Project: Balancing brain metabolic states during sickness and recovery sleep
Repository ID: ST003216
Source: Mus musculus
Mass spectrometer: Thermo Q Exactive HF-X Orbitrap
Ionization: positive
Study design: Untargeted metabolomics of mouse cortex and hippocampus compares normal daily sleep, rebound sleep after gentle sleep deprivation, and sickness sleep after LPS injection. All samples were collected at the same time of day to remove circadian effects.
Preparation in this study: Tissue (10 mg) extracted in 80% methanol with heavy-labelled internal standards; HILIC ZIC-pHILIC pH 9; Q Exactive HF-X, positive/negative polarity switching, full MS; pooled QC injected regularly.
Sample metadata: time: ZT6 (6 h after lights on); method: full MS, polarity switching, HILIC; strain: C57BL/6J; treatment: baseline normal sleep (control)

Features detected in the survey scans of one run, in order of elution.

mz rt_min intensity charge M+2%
132.1019 6.86 1.9e6 - -
98.0713 6.86 6.9e5 - -
112.0869 6.86 4.9e5 - -
126.0549 6.86 2.7e5 - -
212.1118 6.86 1.8e5 - -
110.0712 6.86 1.6e5 - -
719.0572 6.90 2.3e5 - -
314.9825 6.90 2.2e5 - -
712.0667 6.90 2.1e5 - -
716.0611 6.90 1.3e5 - -
125.0362 6.92 8.0e5 - -
124.0999 6.92 6.0e5 - -
373.9496 6.92 1.9e5 - -
285.0466 6.92 1.5e5 - -
212.1083 6.92 1.3e5 - -
713.0661 6.94 1.1e6 1 -
125.0111 6.94 6.8e5 - -
717.0600 6.94 5.2e5 - -
179.0405 6.94 2.0e5 - -
148.0604 6.94 1.3e5 - -
154.0862 6.94 1.2e5 - -
554.0565 6.94 1.2e5 - -
709.0721 6.96 4.7e5 1 -
340.0470 6.96 2.1e5 - -
236.0059 6.96 1.7e5 - -
872.0757 6.96 1.5e5 - -
553.0582 6.96 1.3e5 - -
707.0749 6.96 1.3e5 - -
711.0690 6.98 9.2e5 - -
204.0532 6.98 5.6e5 - -
97.0049 6.98 2.4e5 - -
177.0435 6.98 1.8e5 - -
338.0498 6.99 2.9e5 - -
174.9822 6.99 1.2e5 - -
135.1015 7.01 2.7e6 - -
715.0632 7.01 1.0e6 - -
123.0206 7.01 2.6e5 - -
873.0742 7.01 1.9e5 1 -
316.0684 7.01 1.6e5 - -
204.9774 7.01 1.2e5 - -
141.0311 7.03 4.1e5 - -
174.1600 7.03 3.8e5 - -
186.1851 7.03 2.1e5 - -
129.1022 7.05 2.2e5 - -
123.0967 7.07 1.3e6 - -
135.1015 7.09 3.0e6 - -
194.1022 7.09 7.8e5 - -
195.0878 7.09 7.4e5 1 -
212.1061 7.09 1.5e5 - -
152.0566 7.09 1.4e5 - -
622.4912 7.11 2.4e5 - -
211.1992 7.11 1.2e5 - -
123.0967 7.13 1.7e6 - -
152.1281 7.13 1.7e6 - -
212.0902 7.13 1.3e6 - -
212.0855 7.13 3.3e5 - -
335.1873 7.13 3.3e5 - -
195.1225 7.13 2.7e5 - -
212.1205 7.15 9.0e5 - -
124.1115 7.15 6.7e5 - -
124.1023 7.15 6.7e5 - -
362.2311 7.15 3.4e5 - -
126.1042 7.15 3.2e5 - -
165.1266 7.15 3.0e5 - -
202.0772 7.15 2.7e5 - -
83.0603 7.16 1.4e6 - -
124.1027 7.16 5.2e5 - -
196.0802 7.16 4.5e5 - -
124.1035 7.16 2.9e5 - -
125.1065 7.16 2.1e5 - -
76.0878 7.16 1.9e5 - -
103.0866 7.16 1.2e5 - -
162.0760 7.18 1.5e6 1 -
335.1095 7.22 3.6e5 - -
282.1461 7.24 2.6e5 - -
131.1623 7.24 1.3e5 - -
212.0688 7.26 7.1e5 - -
135.1015 7.28 3.1e6 1 -
212.0996 7.28 1.4e6 - -
212.0892 7.28 9.5e5 - -
119.0896 7.28 4.9e5 - -
104.0686 7.28 2.1e5 - -
181.1222 7.28 1.6e5 - -
213.1231 7.30 1.6e5 - -
120.0780 7.30 1.5e5 - -
105.0687 7.32 1.7e5 - -
424.1857 7.32 1.4e5 - -
118.1226 7.32 1.3e5 - -
253.1796 7.32 1.2e5 - -
122.4773 7.33 2.3e5 - -
360.2156 7.33 2.3e5 - -
121.6931 7.33 1.9e5 - -
243.1613 7.35 5.2e5 - -
200.0616 7.35 2.5e5 - -
225.1476 7.35 1.7e5 - -
227.2003 7.35 1.3e5 - -
121.0874 7.37 2.0e6 - -
333.1718 7.37 1.9e6 1 -
116.0705 7.37 1.1e6 - -
163.1108 7.37 4.5e5 - -
126.0549 7.37 3.0e5 - -
112.0756 7.37 1.4e5 - -
120.1019 7.37 1.3e5 - -
134.1175 7.39 1.0e6 - -
122.0948 7.41 1.9e6 - -
74.0722 7.41 2.3e5 - -
228.2321 7.41 2.0e5 - -
188.1281 7.41 1.4e5 - -
611.1839 7.41 1.3e5 - -
124.0968 7.43 1.6e6 - -
98.0713 7.43 5.6e5 - -
195.1226 7.43 3.9e5 - -
156.0721 7.43 3.6e5 - -
122.0767 7.43 3.5e5 - -
112.0869 7.43 3.1e5 - -
122.0927 7.43 2.5e5 - -
145.0971 7.43 1.3e5 - -
135.1015 7.45 3.1e6 - -
225.1311 7.45 3.3e5 - -
469.9375 7.45 1.3e5 - -
714.4677 7.47 8.5e5 1 -
423.1822 7.47 7.7e5 - -
212.1187 7.47 6.4e5 - -
169.0859 7.47 1.5e5 - -
174.9821 7.47 1.5e5 - -
124.0968 7.50 1.7e6 - -
391.9599 7.50 3.8e5 1 -
313.9828 7.50 3.6e5 - -
211.0967 7.52 2.1e5 - -
97.0049 7.52 1.2e5 - -
302.0996 7.54 3.1e5 - -
342.2019 7.54 2.7e5 - -
176.0917 7.54 2.7e5 - -
199.0365 7.56 1.7e6 1 -
221.0184 7.56 2.3e5 - -
316.1613 7.56 1.3e5 - -
203.0525 7.58 1.9e5 - -
165.0907 7.60 1.4e5 - -
276.9301 7.60 1.2e5 - -
167.0612 7.62 1.6e6 - -
91.0542 7.62 9.1e5 - -
205.1587 7.66 1.4e5 - -
162.1123 7.67 3.8e5 - -
211.1998 7.67 1.3e5 - -
106.0748 7.67 1.2e5 - -
211.1693 7.67 1.2e5 - -
215.0940 7.69 5.6e5 - -
220.1819 7.69 3.7e5 - -
145.0858 7.69 2.0e5 - -
367.1678 7.69 1.9e5 - -
239.1277 7.69 1.5e5 - -
137.0961 7.69 1.3e5 - -
149.0507 7.71 1.9e6 - -
212.0699 7.71 9.7e5 - -
395.1751 7.71 5.4e5 - -
123.0714 7.71 4.2e5 - -
101.0709 7.71 4.0e5 - -
206.0696 7.71 2.1e5 - -
262.0649 7.71 2.0e5 - -
137.0790 7.71 2.0e5 - -
139.0663 7.71 1.8e5 - -
114.0549 7.71 1.7e5 - -
356.2791 7.71 1.4e5 - -
253.1796 7.71 1.4e5 - -
85.0508 7.71 1.4e5 - -
95.0491 7.71 1.2e5 - -
224.1279 7.73 3.1e6 - -
190.1073 7.73 2.4e6 1 28
121.0558 7.73 2.0e6 - -
182.0811 7.73 1.2e6 - -
183.0845 7.73 1.2e6 - -
93.0609 7.73 1.0e6 - -
213.0948 7.73 9.8e5 - -
315.1579 7.73 8.6e5 - -
97.0558 7.73 7.8e5 - -
375.1884 7.73 5.1e5 - -
120.0718 7.73 4.2e5 - -
136.0756 7.73 3.8e5 - -
129.0641 7.73 2.6e5 - -
233.1346 7.73 2.5e5 - -
185.0849 7.73 2.2e5 - -
126.0742 7.73 2.2e5 - -
244.1178 7.73 2.0e5 - -
258.9196 7.73 1.5e5 - -
225.1143 7.73 1.5e5 - -
105.0609 7.73 1.3e5 - -
156.0742 7.75 2.8e6 - -
98.0776 7.75 1.8e6 - -
101.0692 7.75 1.2e6 - -
144.0961 7.75 7.9e5 - -
403.1955 7.75 7.3e5 - -
213.0921 7.75 4.5e5 - -
383.2090 7.75 3.5e5 - -
270.0854 7.75 2.3e5 - -
165.0545 7.75 2.1e5 - -
330.1695 7.75 2.0e5 - -
430.2395 7.75 1.8e5 - -
105.0698 7.75 1.5e5 - -
149.0709 7.75 1.3e5 - -
236.0723 7.77 3.3e5 - -
